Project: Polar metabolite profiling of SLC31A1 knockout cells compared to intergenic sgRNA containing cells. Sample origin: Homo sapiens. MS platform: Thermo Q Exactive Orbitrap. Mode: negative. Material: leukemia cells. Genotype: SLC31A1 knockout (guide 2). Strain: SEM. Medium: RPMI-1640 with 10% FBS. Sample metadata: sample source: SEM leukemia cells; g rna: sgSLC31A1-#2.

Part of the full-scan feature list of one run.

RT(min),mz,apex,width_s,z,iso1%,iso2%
4.33,153.988,2.8e6,10,-,-,-
4.33,247.977,1.9e6,15,-,-,-
4.35,87.885,1.4e7,15,-,-,-
4.36,122.991,4.4e7,32,-,-,-
4.36,106.996,5.5e6,6,-,-,-
4.36,164.018,2.9e6,67,-,-,-
4.36,258.011,2.2e6,10,-,-,-
4.36,394.916,1.9e6,11,-,-,-
4.36,141.985,1.6e6,20,-,-,-
4.36,176.018,1.6e6,8,-,-,-
4.38,153.992,7.5e6,23,-,-,-
4.38,111.009,2.2e6,13,-,-,-
4.38,200.983,2.2e6,7,-,-,-
4.38,147.015,1.6e6,9,-,-,-
4.38,242.004,1.6e6,16,-,-,-
4.38,261.990,1.6e6,18,-,-,-
4.40,138.992,2.6e6,7,-,-,-
4.40,201.996,1.5e6,11,-,-,-
4.42,258.088,5.2e6,8,-,-,-
4.42,243.985,2.8e6,32,-,-,-
4.44,110.991,7.4e7,13,-,-,-
4.44,257.871,6.7e6,9,1,17,-
4.44,229.959,5.6e6,52,-,-,-
4.46,236.968,2.8e6,38,-,-,-
4.48,200.013,2.8e6,71,-,-,-
4.48,258.024,2.6e6,16,-,-,-
4.48,309.993,1.6e6,15,-,-,-
4.50,257.875,5.3e6,18,-,-,-
4.50,233.977,2.8e6,6,-,-,-
4.50,263.972,1.7e6,9,-,-,-
4.50,241.974,1.6e6,29,-,-,-
4.52,219.983,2.1e6,9,-,-,-
4.52,244.007,1.7e6,15,-,-,-
4.52,258.015,1.6e6,6,-,-,-
4.54,154.994,2.1e6,22,-,-,-
4.54,307.129,2.0e6,53,-,-,-
4.54,350.964,1.9e6,8,-,-,-
4.54,257.935,1.7e6,10,-,-,-
4.54,230.995,1.6e6,12,-,-,-
4.54,139.029,1.5e6,25,-,-,-
